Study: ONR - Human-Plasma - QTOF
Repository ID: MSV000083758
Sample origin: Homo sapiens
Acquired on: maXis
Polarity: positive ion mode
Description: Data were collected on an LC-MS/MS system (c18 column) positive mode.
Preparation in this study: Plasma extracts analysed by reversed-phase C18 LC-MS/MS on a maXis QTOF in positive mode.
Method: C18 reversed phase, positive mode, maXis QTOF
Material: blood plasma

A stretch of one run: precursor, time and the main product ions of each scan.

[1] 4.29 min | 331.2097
184.096 | 11
187.087 | 16
197.088 | 24
199.088 | 16
199.124 | 15
210.092 | 17
211.088 | 14
227.081 | 32
227.117 | 53
238.084 | 17
239.081 | 19
240.086 | 28
241.095 | 23
242.100 | 12
255.113 | 254
256.117 | 64
283.110 | 33
301.115 | 23
329.193 | 68
331.209 | 999

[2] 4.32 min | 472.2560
133.085 | 46
177.113 | 29
238.142 | 19
277.096 | 16
469.246 | 52
469.748 | 55
472.257 | 999

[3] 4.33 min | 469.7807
89.059 | 946
122.064 | 787
133.086 | 711
277.088 | 575
468.255 | 999

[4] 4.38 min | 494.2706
190.127 | 29
245.070 | 29
332.215 | 84
333.062 | 71
333.213 | 28
385.046 | 50
453.195 | 37
464.267 | 29
476.263 | 31
491.162 | 526
491.266 | 54
491.758 | 30
492.165 | 192
492.268 | 69
492.297 | 93
494.270 | 999

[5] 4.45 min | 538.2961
133.087 | 12
135.082 | 27
173.098 | 16
177.113 | 18
209.117 | 64
222.140 | 11
283.097 | 12
523.273 | 11
535.285 | 41
535.792 | 32
536.303 | 19
538.298 | 999

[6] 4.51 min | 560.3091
133.088 | 50
387.218 | 33
557.302 | 68
558.319 | 28
560.309 | 999

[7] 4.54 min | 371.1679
249.465 | 70
270.475 | 68
270.976 | 55
288.480 | 60
297.488 | 73
308.499 | 78
316.058 | 57
371.167 | 999

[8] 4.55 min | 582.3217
133.086 | 74
276.116 | 113
449.222 | 54
459.217 | 61
463.205 | 126
522.271 | 75
523.226 | 80
579.302 | 45
582.324 | 999

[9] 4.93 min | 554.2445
503.258 | 41
536.236 | 151
536.322 | 60
537.231 | 67
554.245 | 999

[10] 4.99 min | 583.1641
142.940 | 56
164.922 | 77
216.862 | 83
218.858 | 46
234.874 | 57
271.207 | 60
355.265 | 56
545.188 | 117
581.166 | 999
583.163 | 808

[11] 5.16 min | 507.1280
472.168 | 61
473.145 | 99
507.128 | 999

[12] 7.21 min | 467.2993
105.073 | 66
121.059 | 49
141.090 | 54
151.115 | 53
467.297 | 999

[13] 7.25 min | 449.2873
163.149 | 67
215.089 | 50
383.150 | 50
401.333 | 67
449.288 | 999

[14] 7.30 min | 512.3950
102.091 | 74
123.115 | 161
139.008 | 56
255.234 | 341
256.233 | 80
272.255 | 41
312.290 | 999
313.294 | 109
338.307 | 77
429.318 | 102
430.322 | 36
512.397 | 193

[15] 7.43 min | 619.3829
253.195 | 50
255.212 | 44
287.949 | 47
289.945 | 76
290.929 | 38
291.940 | 46
331.955 | 50
351.957 | 43
353.956 | 40
373.970 | 39
393.972 | 182
411.983 | 37
413.978 | 152
415.972 | 96
439.323 | 85
455.989 | 199
457.985 | 62
475.994 | 256
477.991 | 346
540.007 | 999
541.009 | 73
558.018 | 235

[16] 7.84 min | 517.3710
95.087 | 28
343.224 | 67
517.370 | 999

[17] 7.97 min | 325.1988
184.207 | 165
186.221 | 999
187.225 | 126
325.198 | 388

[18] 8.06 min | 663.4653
343.217 | 28
344.230 | 15
345.241 | 15
425.293 | 31
453.131 | 17
663.465 | 999

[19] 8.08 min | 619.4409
125.992 | 36
248.978 | 39
289.945 | 51
290.927 | 47
291.940 | 43
331.952 | 133
333.948 | 48
351.962 | 77
352.943 | 36
373.966 | 34
391.973 | 39
393.973 | 202
413.979 | 119
415.973 | 130
455.988 | 180
457.985 | 48
475.995 | 193
477.990 | 412
540.007 | 900
541.006 | 75
558.014 | 213
619.440 | 999

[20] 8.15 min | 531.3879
80.950 | 45
528.399 | 116
529.353 | 53
531.385 | 999

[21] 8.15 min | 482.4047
80.948 | 383
109.101 | 299
149.131 | 285
167.108 | 278
317.251 | 281
319.108 | 640
347.259 | 398
375.172 | 999
403.352 | 317
413.344 | 302
480.370 | 289

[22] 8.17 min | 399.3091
311.294 | 104
312.297 | 20
343.215 | 16
344.226 | 16
399.308 | 999

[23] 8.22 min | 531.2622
123.038 | 13
140.068 | 10
181.084 | 11
197.084 | 8
209.079 | 13
253.105 | 10
285.133 | 7
303.184 | 10
319.115 | 9
361.232 | 62
362.231 | 8
375.170 | 20
529.276 | 10
529.360 | 19
531.263 | 999

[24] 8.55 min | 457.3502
151.114 | 41
343.224 | 304
345.238 | 114
403.322 | 42
457.352 | 999

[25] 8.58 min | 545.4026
95.085 | 41
123.041 | 35
209.074 | 34
507.303 | 33
545.404 | 999

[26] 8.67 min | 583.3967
203.058 | 47
581.372 | 77
583.393 | 999

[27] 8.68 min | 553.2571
123.040 | 26
181.084 | 31
213.115 | 21
298.344 | 49
419.185 | 45
550.630 | 999
551.632 | 520
553.258 | 953

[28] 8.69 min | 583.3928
290.956 | 37
581.336 | 44
583.392 | 999

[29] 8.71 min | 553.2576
298.348 | 33
361.232 | 48
362.232 | 20
419.182 | 49
420.183 | 31
550.631 | 999
551.334 | 29
551.631 | 527
553.256 | 629

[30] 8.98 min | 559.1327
123.043 | 13
197.079 | 13
223.063 | 34
224.064 | 50
225.043 | 41
227.036 | 24
266.997 | 13
268.993 | 11
281.051 | 10
283.049 | 14
287.011 | 24
299.063 | 13
300.059 | 13
301.060 | 25
302.217 | 11
357.062 | 30
373.100 | 20
557.322 | 14
559.132 | 999

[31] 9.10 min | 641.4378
197.078 | 43
283.264 | 200
284.268 | 52
311.293 | 253
312.297 | 96
638.609 | 104
639.612 | 53
641.435 | 999

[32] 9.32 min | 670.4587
123.040 | 36
184.073 | 33
283.262 | 92
311.295 | 108
312.303 | 35
670.456 | 999

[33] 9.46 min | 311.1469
284.299 | 999
309.134 | 863

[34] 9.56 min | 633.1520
73.047 | 15
223.064 | 46
224.065 | 24
225.046 | 21
283.053 | 17
285.012 | 24
286.012 | 17
287.007 | 16
299.062 | 30
300.068 | 17
301.061 | 30
302.057 | 14
343.016 | 13
355.071 | 49
356.070 | 42
357.066 | 90
358.067 | 13
359.031 | 16
361.029 | 23
373.100 | 15
431.089 | 13
633.150 | 999

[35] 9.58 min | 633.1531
97.101 | 43
209.078 | 45
223.066 | 90
224.070 | 33
225.060 | 55
281.048 | 37
283.266 | 52
284.816 | 42
285.009 | 43
286.010 | 57
299.060 | 60
302.062 | 38
331.105 | 59
337.128 | 33
355.066 | 40
356.074 | 58
357.067 | 173
358.065 | 52
361.022 | 41
373.109 | 64
631.438 | 38
633.152 | 999

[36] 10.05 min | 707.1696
223.067 | 37
225.045 | 16
281.053 | 18
283.047 | 21
287.009 | 21
299.061 | 23
300.065 | 19
301.063 | 27
341.015 | 21
343.016 | 21
355.071 | 56
356.073 | 63
357.070 | 73
359.027 | 17
361.032 | 19
362.026 | 19
371.105 | 20
372.101 | 16
373.103 | 37
431.091 | 29
432.082 | 20
707.169 | 999

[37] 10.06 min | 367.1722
80.949 | 999
123.080 | 503
137.059 | 793
179.069 | 574
184.887 | 490

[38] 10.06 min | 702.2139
73.047 | 91
149.046 | 92
223.064 | 407
224.065 | 84
225.042 | 167
267.001 | 135
281.052 | 233
285.010 | 292
297.084 | 98
299.063 | 430
300.065 | 145
341.018 | 270
355.070 | 999
356.071 | 439
357.069 | 213
359.030 | 359
360.029 | 180
361.026 | 90
371.103 | 264
372.103 | 90
429.089 | 246
430.087 | 100

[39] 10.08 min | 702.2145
73.047 | 109
223.064 | 495
224.065 | 110
225.044 | 165
267.001 | 105
281.053 | 187
285.009 | 271
286.012 | 135
299.063 | 231
300.063 | 108
301.058 | 83
303.025 | 71
341.018 | 221
355.070 | 999
356.070 | 366
357.070 | 129
359.030 | 388
361.023 | 71
371.100 | 207
429.089 | 206
430.090 | 114
445.120 | 78

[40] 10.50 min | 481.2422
123.043 | 77
165.054 | 53
177.089 | 44
179.066 | 81
193.080 | 43
195.099 | 57
198.189 | 52
225.232 | 122
226.216 | 939
227.221 | 193
237.109 | 47
243.244 | 238
267.126 | 52
281.133 | 55
281.297 | 125
282.282 | 999
283.284 | 235
291.157 | 49
293.140 | 43
293.167 | 50
299.305 | 54
300.313 | 48

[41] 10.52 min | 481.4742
109.100 | 55
163.075 | 70
184.890 | 118
197.198 | 49
198.185 | 114
219.134 | 54
225.233 | 207
226.219 | 999
227.222 | 247
237.118 | 74
243.246 | 187
254.251 | 58
281.294 | 178
282.279 | 714
283.282 | 254
299.309 | 62
310.311 | 182
311.130 | 85

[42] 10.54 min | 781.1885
73.047 | 21
167.054 | 19
223.065 | 48
225.042 | 35
281.053 | 24
299.063 | 50
300.064 | 23
301.061 | 21
341.020 | 22
343.021 | 27
355.072 | 91
356.071 | 87
357.071 | 106
359.033 | 20
359.065 | 19
360.032 | 26
361.028 | 42
371.100 | 52
372.104 | 40
373.100 | 52
431.091 | 32
781.188 | 999

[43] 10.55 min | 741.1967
147.065 | 216
149.046 | 529
167.056 | 426
221.084 | 258
225.045 | 213
239.096 | 341
281.052 | 654
282.053 | 248
299.063 | 999
300.064 | 315
301.063 | 166
326.964 | 165
341.021 | 320
342.018 | 168
344.981 | 208
355.069 | 290
356.071 | 131
359.031 | 635
360.026 | 163
415.038 | 434
416.035 | 166
429.089 | 197

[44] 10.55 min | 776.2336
149.045 | 104
167.059 | 103
223.064 | 474
225.046 | 116
266.997 | 126
281.051 | 218
285.010 | 190
298.088 | 111
299.063 | 460
300.062 | 98
341.016 | 233
355.072 | 999
356.071 | 443
357.068 | 265
359.028 | 367
361.027 | 86
371.100 | 384
373.101 | 100
415.036 | 108
429.090 | 321
430.089 | 159
445.119 | 79

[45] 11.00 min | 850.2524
149.046 | 80
223.063 | 205
266.997 | 78
281.051 | 151
282.053 | 59
285.012 | 178
286.010 | 66
297.083 | 85
299.063 | 309
300.063 | 121
341.018 | 156
355.070 | 999
356.071 | 310
357.070 | 120
359.028 | 295
360.030 | 78
371.101 | 361
372.103 | 140
373.098 | 104
429.089 | 202
430.089 | 114
445.121 | 129

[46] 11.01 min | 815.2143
147.065 | 111
149.045 | 158
167.055 | 118
197.079 | 138
221.082 | 242
225.043 | 170
239.097 | 420
266.996 | 118
281.049 | 356
285.011 | 238
286.009 | 108
299.063 | 407
300.060 | 94
342.028 | 136
344.978 | 118
355.071 | 999
356.072 | 345
357.068 | 219
359.034 | 318
400.991 | 89
415.034 | 130
416.035 | 118

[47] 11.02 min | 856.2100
123.042 | 58
167.053 | 71
223.060 | 96
281.047 | 68
285.009 | 75
299.063 | 160
343.016 | 112
355.068 | 322
356.072 | 268
357.068 | 363
358.073 | 103
359.020 | 66
359.062 | 89
360.036 | 68
361.026 | 88
371.101 | 89
372.103 | 117
373.097 | 176
429.090 | 84
430.090 | 60
431.089 | 145
856.207 | 999

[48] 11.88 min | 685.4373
685.437 | 999

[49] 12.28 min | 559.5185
123.041 | 79
132.988 | 27
162.998 | 20
179.069 | 21
181.086 | 31
193.090 | 27
195.099 | 22
197.081 | 51
207.097 | 24
209.079 | 57
235.129 | 46
237.110 | 47
251.090 | 28
251.131 | 20
255.119 | 57
277.140 | 25
283.118 | 23
295.151 | 51
335.177 | 29
557.282 | 42
557.443 | 42
559.518 | 999

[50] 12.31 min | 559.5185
123.041 | 129
132.988 | 33
137.058 | 35
175.034 | 38
175.074 | 28
179.067 | 45
181.085 | 67
183.064 | 59
195.102 | 45
197.078 | 65
205.048 | 31
209.079 | 32
221.113 | 33
237.108 | 35
239.087 | 28
255.120 | 35
267.124 | 34
295.148 | 38
309.164 | 27
557.349 | 55
557.450 | 28
559.518 | 999

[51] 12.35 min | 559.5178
123.041 | 117
132.987 | 29
137.058 | 27
177.091 | 34
179.069 | 27
179.104 | 41
181.083 | 38
191.025 | 25
193.083 | 35
251.127 | 33
255.124 | 46
259.093 | 26
267.118 | 33
271.112 | 25
277.105 | 26
279.123 | 28
283.120 | 24
295.152 | 42
311.146 | 47
557.371 | 27
557.491 | 52
559.517 | 999

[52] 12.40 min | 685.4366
123.043 | 166
163.070 | 102
181.083 | 110
193.082 | 59
195.098 | 62
197.078 | 61
209.078 | 61
216.922 | 44
223.097 | 57
237.112 | 70
251.090 | 55
253.105 | 55
255.125 | 58
313.126 | 50
325.160 | 43
329.158 | 55
357.145 | 53
397.190 | 51
683.428 | 57
683.467 | 62
683.630 | 48
685.436 | 999

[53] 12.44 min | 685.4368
123.041 | 107
137.055 | 57
181.086 | 132
197.079 | 86
209.080 | 46
221.118 | 49
223.099 | 48
237.110 | 103
253.104 | 56
255.122 | 81
295.152 | 42
311.146 | 36
325.166 | 51
327.181 | 34
329.156 | 34
381.186 | 48
397.194 | 36
683.313 | 35
683.438 | 95
683.516 | 50
683.632 | 69
685.435 | 999

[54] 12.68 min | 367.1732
90.977 | 304
121.061 | 430
163.002 | 427
165.049 | 342
179.068 | 641
179.104 | 327
181.085 | 688
183.063 | 788
195.100 | 484
197.077 | 384
209.078 | 819
221.117 | 619
223.097 | 577
235.132 | 446
237.108 | 999
239.090 | 388
261.147 | 300
307.149 | 434
309.125 | 373
365.152 | 657
365.194 | 838
367.170 | 599

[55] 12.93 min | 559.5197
121.062 | 41
123.042 | 126
138.064 | 51
179.067 | 70
181.085 | 54
193.084 | 38
197.081 | 69
221.116 | 43
223.094 | 73
237.112 | 70
239.125 | 45
251.129 | 49
255.117 | 70
267.125 | 53
279.153 | 53
283.117 | 43
313.128 | 40
327.159 | 40
339.140 | 38
557.411 | 83
557.502 | 73
559.518 | 999

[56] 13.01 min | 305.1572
80.948 | 44
91.055 | 107
167.995 | 58
247.097 | 45
249.105 | 49
303.146 | 127
305.156 | 999

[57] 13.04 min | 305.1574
80.947 | 90
132.990 | 52
303.144 | 132
305.158 | 999
